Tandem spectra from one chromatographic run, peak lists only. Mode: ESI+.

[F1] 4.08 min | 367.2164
strong (>30%): 367.214
medium (5-30%): 365.199
weak (<5%): 137.062 147.046 147.085 277.114 209.081 134.099 121.065 349.204 276.203 162.101 266.187 151.045 116.041 133.099 146.064 178.126 139.077

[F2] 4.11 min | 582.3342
strong (>30%): 582.332
medium (5-30%): 383.179 401.193 579.328 283.104 367.219 295.155 98.066 352.220 325.205
weak (<5%): 180.077 287.098 505.163 255.162 313.123 319.147 123.046 251.127 183.075 341.125 86.100 520.151

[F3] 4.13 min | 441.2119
strong (>30%): 177.059 145.031 160.100
medium (5-30%): 142.090 258.176 439.240 315.140 178.060 284.191 265.161 149.066 146.036 439.291 426.298 117.037 111.059 316.144 350.206 243.159 422.300 175.114 302.209

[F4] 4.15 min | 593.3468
strong (>30%): 468.259 345.186 593.342 470.272 469.263
medium (5-30%): 344.179 346.191 343.169 471.270 301.160 262.134 133.089 166.089 367.217 180.106
weak (<5%): 123.046 591.329 126.093 347.196 452.232 472.284 89.063

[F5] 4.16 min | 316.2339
strong (>30%): 316.233 216.179
medium (5-30%): 302.045 274.054 217.181 160.116 101.062 271.111
weak (<5%): 134.098 137.102 200.117 257.081 216.142 239.083 250.108 135.118 171.121 177.131 139.081 193.061

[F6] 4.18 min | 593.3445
strong (>30%): 344.180 593.342 343.172
medium (5-30%): 345.186 468.259 469.265 470.269 346.188 367.216
weak (<5%): 471.273

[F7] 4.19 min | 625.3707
strong (>30%): 622.040 468.259 593.343
medium (5-30%): 623.042 344.180 469.263 540.016 594.348 343.174
weak (<5%): 301.160 477.997 558.024 345.185 455.995

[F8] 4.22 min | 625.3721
strong (>30%): 622.041
medium (5-30%): 623.043 540.016 468.260 593.345 477.998
weak (<5%): 344.178 476.005 393.980 469.265 594.347 558.028

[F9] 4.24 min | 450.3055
strong (>30%): 450.304 110.074 404.299 156.080
medium (5-30%): 405.300 406.312 111.076 405.216
weak (<5%): 112.091 157.084 95.063 448.265 159.122 112.042 83.063 111.056 177.058 326.168 133.088 109.104 389.280 448.307

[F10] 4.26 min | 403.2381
strong (>30%): 331.217 403.238
medium (5-30%): 332.221
weak (<5%): 304.193 161.100 233.147

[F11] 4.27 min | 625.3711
strong (>30%): 622.041
medium (5-30%): 623.044 468.259 593.343 540.017 469.264 344.182 594.351
weak (<5%): 558.026 478.000 343.174 393.978

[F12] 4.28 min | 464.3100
strong (>30%): 464.311
medium (5-30%): 273.046 257.130 286.138 244.128 462.292 152.059 258.140 303.137 107.051 133.068
weak (<5%): 150.095 73.032 205.097 126.094 245.135 304.141 123.046 346.246 123.084 156.085 287.146

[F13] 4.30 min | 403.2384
strong (>30%): 331.217 403.240
medium (5-30%): 132.047 332.221 329.200 331.092
weak (<5%): 401.221 109.104 367.191 157.092 227.104 218.166

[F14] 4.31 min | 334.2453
strong (>30%): 334.245
medium (5-30%): 272.206 190.126
weak (<5%): 273.210 162.092 176.110 290.215 131.084 160.118 91.056 95.088 118.068 109.065 195.089 218.163 244.209 231.092 191.132 206.165 177.123 204.146 277.149

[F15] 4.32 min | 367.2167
strong (>30%): 367.216
medium (5-30%): 365.203 349.197 180.107 332.231 123.082
weak (<5%): 93.072 149.101 297.141 144.085 181.086 195.103 348.219 178.126 277.122 161.061 277.152 197.121 178.058 217.122 307.163

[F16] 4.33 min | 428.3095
strong (>30%): 144.105
medium (5-30%): 356.250 126.095 242.178 177.058 428.311 338.242 118.088 198.154 101.063 224.169 145.108 100.080 105.073 357.255 147.050 91.055 107.088 149.136 202.148 137.061
weak (<5%): 158.123

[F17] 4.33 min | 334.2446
strong (>30%): 334.245
medium (5-30%): 272.209 190.125 162.095
weak (<5%): 290.221 206.155 176.106 190.059 139.081 121.109 218.163

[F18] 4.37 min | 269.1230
strong (>30%): 175.079
medium (5-30%): 133.067 176.085 147.085 107.050 129.070 133.107 121.067 105.074 132.063 225.098 121.105 161.060 195.083 181.106
weak (<5%): 97.002 143.089 157.066

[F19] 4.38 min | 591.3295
strong (>30%): 300.189 299.182
medium (5-30%): 301.193 469.266 424.269 470.274 591.331 345.187 285.168
weak (<5%): 468.253 425.277 471.276 255.191

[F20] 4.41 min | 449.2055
strong (>30%): 133.068 145.068
medium (5-30%): 447.267 239.112 134.072 171.084 175.080 265.126 146.072 319.139 275.111 415.165 301.131 389.259 107.053 105.073 413.187 110.073 160.102
weak (<5%): 293.124 156.082 277.131

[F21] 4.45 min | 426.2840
strong (>30%): 301.197 426.283
medium (5-30%): 302.202 122.099 300.192 272.156
weak (<5%): 126.095 312.220 241.175 150.094 144.105 166.091 198.151

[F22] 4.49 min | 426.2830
strong (>30%): 301.197 426.283
medium (5-30%): 302.200 144.106 126.094 300.189 411.327 272.161 130.089 150.095 146.031 303.177 133.069 83.086 424.317 180.107 101.063 286.173 132.086 303.204 412.308
weak (<5%): 177.057

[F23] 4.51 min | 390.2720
strong (>30%): 390.271 272.207
medium (5-30%): 290.218 273.207
weak (<5%): 291.222 244.210 101.063 160.119 83.051 107.087 292.236 118.069 246.157

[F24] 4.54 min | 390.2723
strong (>30%): 390.272 272.206
medium (5-30%): 290.215 273.209
weak (<5%): 274.218 292.232 93.072 244.209 388.257 145.103 106.066 200.106 291.225 135.083 255.093 147.121 126.099 312.201 120.088 219.062

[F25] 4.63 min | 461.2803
strong (>30%): 389.257 461.280
medium (5-30%): 390.260 279.107 399.168 147.048 251.115
weak (<5%): 107.088 173.139 152.060 427.165 157.103 131.088 107.053 123.083 237.118 145.067

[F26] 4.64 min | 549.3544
strong (>30%): 300.189 299.182
medium (5-30%): 549.352 301.194 425.275 424.270 426.279

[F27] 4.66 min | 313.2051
strong (>30%): 253.090 313.204
medium (5-30%): 254.094 267.108
weak (<5%): 271.157 207.083 225.095

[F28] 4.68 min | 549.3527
strong (>30%): 300.190 299.184
medium (5-30%): 549.354 425.275 426.284 301.195 547.351 424.273 84.083 382.240 501.343 253.145
weak (<5%): 323.154 305.136 137.062 300.129 427.287 302.199 319.115

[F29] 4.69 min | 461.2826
strong (>30%): 389.259 461.281 167.146
medium (5-30%): 390.270 185.157 387.244 459.279 444.280 149.138 95.089 149.100 197.082 305.134 239.122 253.145 125.097 251.113 107.051 168.153 448.230 136.064 145.104

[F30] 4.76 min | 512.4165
strong (>30%): 494.403 336.259 197.170 495.410
medium (5-30%): 337.263 237.113 338.274 140.110 124.077 198.173 121.067 383.202 279.129 293.144 152.116 290.220 179.069
weak (<5%): 123.043 197.110 142.126 301.186 339.273

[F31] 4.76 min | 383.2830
strong (>30%): 381.270 383.282
medium (5-30%): 363.253 223.100 95.086 197.078 239.094 145.105 193.087 336.259 81.073 123.046
weak (<5%): 121.103 163.117 363.183 69.072 218.162 266.148 237.114 135.122

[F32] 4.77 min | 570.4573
strong (>30%): 570.455 552.448
medium (5-30%): 244.243 568.340 142.127 553.451 314.250 305.136 147.047 286.253 227.214 551.332 483.385
weak (<5%): 359.184 341.168 209.084 287.123 315.250 159.120 181.082 312.267 404.280

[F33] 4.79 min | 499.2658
strong (>30%): 305.133 287.122 269.111
medium (5-30%): 306.136 499.268 288.125 323.143 251.102 270.114
weak (<5%): 231.096 213.084

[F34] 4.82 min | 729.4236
strong (>30%): 499.267 305.134
medium (5-30%): 500.272 287.123 269.110 306.137 501.271 517.273
weak (<5%): 323.145 288.121

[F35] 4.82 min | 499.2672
strong (>30%): 305.132 287.122 269.111
medium (5-30%): 306.137 499.264 386.276 251.101 270.113 323.148 404.284 288.130 267.125 123.044
weak (<5%): 271.118 497.257 123.084 480.296

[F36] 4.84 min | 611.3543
strong (>30%): 168.105 293.192 275.181
medium (5-30%): 150.095 383.212 383.280 294.195 608.347 169.107 151.099 276.180 277.158 609.336 351.218 323.190
weak (<5%): 233.168 166.093 305.135 137.061 385.206 306.135 378.232

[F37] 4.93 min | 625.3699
strong (>30%): 622.040
medium (5-30%): 623.042 540.016 558.028
weak (<5%): 477.998 393.979 476.004 455.995

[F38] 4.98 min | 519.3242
strong (>30%): 519.323 447.301
medium (5-30%): 448.303 516.347
weak (<5%): 517.295 315.092 137.059 449.313 310.187 279.115 307.213 328.169 294.140 295.158 503.310 146.068 311.188 131.086 414.193 237.124 260.168 171.121

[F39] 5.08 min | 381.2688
strong (>30%): 381.267
medium (5-30%): 319.265
weak (<5%): 159.124 363.257 125.101 191.076 121.066 303.141 105.071 123.120 211.095 130.086 165.051 175.120

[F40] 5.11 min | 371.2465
strong (>30%): 371.247
medium (5-30%): 329.201
weak (<5%): 330.212 81.075 133.106 147.120 109.067 221.156 222.128 67.059 123.082 329.104

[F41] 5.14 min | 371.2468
strong (>30%): 371.248
medium (5-30%): 329.200
weak (<5%): 330.203 95.087 121.106 223.101 209.079 135.122 159.120 137.063 143.090 177.137 123.119

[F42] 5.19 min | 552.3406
strong (>30%): 552.341 534.332
medium (5-30%): 535.335
weak (<5%): 516.325 404.283 536.333 147.121 549.346 517.329 163.081 549.300 123.084 386.269 123.045 454.144 239.099 550.345 97.062 131.055 109.104 177.135 251.169

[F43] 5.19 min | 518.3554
strong (>30%): 518.357 500.347
medium (5-30%): 501.346 516.338
weak (<5%): 109.100 123.043 335.202 311.148 263.130 502.367 516.376 291.052 516.286 425.657 151.111 267.158 181.085

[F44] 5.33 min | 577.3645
strong (>30%): 577.367 505.343
medium (5-30%): 506.349 337.132 575.341 121.105
weak (<5%): 209.085 487.270 343.136 333.207 575.433 507.349 181.087 193.089 350.201

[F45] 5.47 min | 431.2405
strong (>30%): 120.083 152.109
medium (5-30%): 429.289 117.074 91.057 133.066 413.231 121.086 105.072 137.049 136.064
weak (<5%): 252.148 264.143 162.096 118.076 353.172 109.105 371.179 134.073 103.055

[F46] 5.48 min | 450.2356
strong (>30%): 146.062
medium (5-30%): 147.066 133.069 186.058 145.105 107.088 97.068 147.121 432.232 393.168
weak (<5%): 95.088 433.219 149.097 125.097 277.141 335.129 105.074

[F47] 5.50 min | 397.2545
strong (>30%): 120.083
medium (5-30%): 117.073 152.111 91.056 118.076 162.093 281.167 218.153 121.084 157.102 237.116 379.233 163.100
weak (<5%): 209.086 103.058 150.096

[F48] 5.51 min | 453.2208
strong (>30%): 453.219 146.062
medium (5-30%): 147.067 223.098 362.194
weak (<5%): 133.065 363.192 151.112 451.274 267.128 123.043 135.081 181.084 198.074 312.375 149.097 364.202

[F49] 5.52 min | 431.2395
strong (>30%): 429.289 120.083 133.067
medium (5-30%): 152.109 117.072 387.243 121.086 105.072 91.056
weak (<5%): 134.071 162.095

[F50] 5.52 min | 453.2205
strong (>30%): 453.223
medium (5-30%): 146.064
weak (<5%): 95.086 209.081 451.302 451.353 151.115 450.331 271.227 156.078

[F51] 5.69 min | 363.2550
strong (>30%): 363.256
medium (5-30%): 189.049 263.132
weak (<5%): 361.202

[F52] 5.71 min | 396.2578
strong (>30%): 224.242
medium (5-30%): 242.254 225.243 155.013 396.263 84.084
weak (<5%): 209.086 322.219 95.087 378.258 221.117 173.135 83.088 243.251 143.105

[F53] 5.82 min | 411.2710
strong (>30%): 120.083 119.087 152.109
medium (5-30%): 117.072 91.056 135.083 121.087 107.088 162.092 393.258 153.112
weak (<5%): 123.042 118.072 171.120 232.176 281.129 105.072

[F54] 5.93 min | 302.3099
strong (>30%): 302.310
medium (5-30%): 284.301 106.087 88.079 121.103 102.093
weak (<5%): 84.962

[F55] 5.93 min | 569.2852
strong (>30%): 569.281
medium (5-30%): 567.263 123.043 237.114 295.160 525.255 453.164 221.113 567.364
weak (<5%): 541.280 293.142 488.287 381.265 269.124 273.129 507.306 325.126

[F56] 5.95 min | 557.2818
strong (>30%): 557.285 241.138 313.162
medium (5-30%): 269.130 529.299 242.145 237.111 555.269 515.264 295.151 229.138 271.147 327.136 314.164 270.138 437.200 511.280 539.277 555.344 137.060 267.122 420.198

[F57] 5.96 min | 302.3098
strong (>30%): 302.310
medium (5-30%): 284.300 179.112

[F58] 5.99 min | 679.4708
strong (>30%): 679.468
medium (5-30%): 677.423 437.201
weak (<5%): 676.420 448.228 677.318 165.057

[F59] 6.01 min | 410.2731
strong (>30%): 238.256
medium (5-30%): 256.267 239.261 155.013 336.234 410.271
weak (<5%): 257.273

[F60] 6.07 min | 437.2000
strong (>30%): 299.262 437.201
medium (5-30%): 268.266 130.068 95.088 383.191 155.011 137.100 177.091 145.101 297.255 237.112 317.202 136.939 300.269 377.173 267.129 181.086
weak (<5%): 111.118 357.041 211.094

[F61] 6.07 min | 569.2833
strong (>30%): 569.283
medium (5-30%): 567.374 567.278 383.187 181.082 481.230 251.130 377.167 237.108 299.258 125.024 311.181 395.187 236.135
weak (<5%): 538.269

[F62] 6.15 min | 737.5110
strong (>30%): 737.511
weak (<5%): 383.186 267.130 484.231 123.044 342.946 459.228 496.239

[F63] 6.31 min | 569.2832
strong (>30%): 569.281
medium (5-30%): 567.270 541.288 567.359 497.287 498.309 123.041
weak (<5%): 137.057 115.078 209.083 231.058 523.244 121.103 123.082 239.131 197.080 323.158 466.217 135.118 151.078 567.208

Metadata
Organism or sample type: Ceratotherium simum simum
Mass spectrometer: maXis
Preparation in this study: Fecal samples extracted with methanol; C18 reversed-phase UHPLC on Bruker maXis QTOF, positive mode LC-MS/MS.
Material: feces
Method: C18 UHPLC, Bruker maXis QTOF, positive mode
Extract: methanol
Project: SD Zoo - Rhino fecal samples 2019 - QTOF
